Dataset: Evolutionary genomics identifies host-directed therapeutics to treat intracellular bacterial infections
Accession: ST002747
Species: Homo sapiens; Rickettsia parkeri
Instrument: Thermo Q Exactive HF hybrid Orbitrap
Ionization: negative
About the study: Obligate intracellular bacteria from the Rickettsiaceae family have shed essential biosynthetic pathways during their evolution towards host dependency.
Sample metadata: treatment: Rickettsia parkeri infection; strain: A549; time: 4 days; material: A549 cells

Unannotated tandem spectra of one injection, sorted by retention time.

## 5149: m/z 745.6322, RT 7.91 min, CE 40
short (0-5%) | 52.728	107.454	121.548	223.666	249.102	253.593	277.489
medium (5-25%) | 301.783
tall (25-100%) | 61.987

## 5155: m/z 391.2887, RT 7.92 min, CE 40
short (0-5%) | 301.789	331.267
tall (25-100%) | 59.013

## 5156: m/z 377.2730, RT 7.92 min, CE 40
medium (5-25%) | 50.295	52.750	213.105
tall (25-100%) | 68.068	74.528	187.306	235.431	280.470	301.779

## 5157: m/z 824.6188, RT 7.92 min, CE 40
medium (5-25%) | 274.015	277.219	301.794	339.328	604.879
tall (25-100%) | 61.987	305.251

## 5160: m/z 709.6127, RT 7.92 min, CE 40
short (0-5%) | 59.013	66.095	69.063	187.229	273.009	301.783	412.232	678.133
tall (25-100%) | 61.987

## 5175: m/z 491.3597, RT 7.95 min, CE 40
tall (25-100%) | 126.996	222.781	229.230	301.770	301.809	353.425

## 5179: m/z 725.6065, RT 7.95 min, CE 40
tall (25-100%) | 61.987

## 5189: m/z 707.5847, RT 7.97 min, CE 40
short (0-5%) | 61.987	347.334	348.336	646.616
medium (5-25%) | 237.221	301.789	390.375	391.377
tall (25-100%) | 59.013	647.618

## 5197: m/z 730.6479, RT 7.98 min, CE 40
short (0-5%) | 301.809
tall (25-100%) | 83.024

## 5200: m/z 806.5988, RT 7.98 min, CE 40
short (0-5%) | 76.049
medium (5-25%) | 100.933	301.790
tall (25-100%) | 115.919	158.975

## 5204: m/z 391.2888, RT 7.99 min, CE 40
tall (25-100%) | 59.013

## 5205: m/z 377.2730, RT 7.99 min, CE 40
tall (25-100%) | 126.106	194.867	301.775	301.818

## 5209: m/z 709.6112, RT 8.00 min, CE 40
tall (25-100%) | 61.987

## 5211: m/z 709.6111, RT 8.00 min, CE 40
tall (25-100%) | 61.987

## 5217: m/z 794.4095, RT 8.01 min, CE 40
short (0-5%) | 56.973	61.987	301.791	347.348	355.855	589.260
tall (25-100%) | 59.013

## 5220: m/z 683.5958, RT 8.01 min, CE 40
tall (25-100%) | 61.987

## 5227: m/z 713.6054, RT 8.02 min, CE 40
short (0-5%) | 59.013
tall (25-100%) | 61.987

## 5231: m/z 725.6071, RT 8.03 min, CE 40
tall (25-100%) | 61.987

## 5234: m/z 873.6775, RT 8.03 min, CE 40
short (0-5%) | 78.958
tall (25-100%) | 61.987

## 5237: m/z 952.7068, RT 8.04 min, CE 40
short (0-5%) | 149.185	166.049	184.140	273.181	277.153
medium (5-25%) | 301.778	810.686
tall (25-100%) | 141.016

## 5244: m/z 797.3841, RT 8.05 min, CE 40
short (0-5%) | 301.778
tall (25-100%) | 61.987

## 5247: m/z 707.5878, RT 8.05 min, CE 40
short (0-5%) | 238.225	263.239	347.332	348.335	646.617
medium (5-25%) | 237.222	390.374	391.377
tall (25-100%) | 59.013	647.618

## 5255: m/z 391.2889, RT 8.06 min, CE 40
tall (25-100%) | 59.013

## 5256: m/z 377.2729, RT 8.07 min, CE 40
tall (25-100%) | 83.878	301.770	301.812	315.661

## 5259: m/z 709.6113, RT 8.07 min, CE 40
tall (25-100%) | 61.987

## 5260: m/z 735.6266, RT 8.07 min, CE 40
short (0-5%) | 112.985	301.775
medium (5-25%) | 68.995	83.024	88.003
tall (25-100%) | 61.987

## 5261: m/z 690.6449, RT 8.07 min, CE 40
short (0-5%) | 630.619	647.616
tall (25-100%) | 59.013

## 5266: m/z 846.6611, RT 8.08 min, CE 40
tall (25-100%) | 103.948	187.121	301.769	301.802	381.999	846.670

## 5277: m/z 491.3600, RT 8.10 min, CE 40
tall (25-100%) | 60.948	61.756	71.390	73.903	80.330	106.229	169.508	301.781

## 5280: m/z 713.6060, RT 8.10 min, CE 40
short (0-5%) | 301.777
tall (25-100%) | 61.987
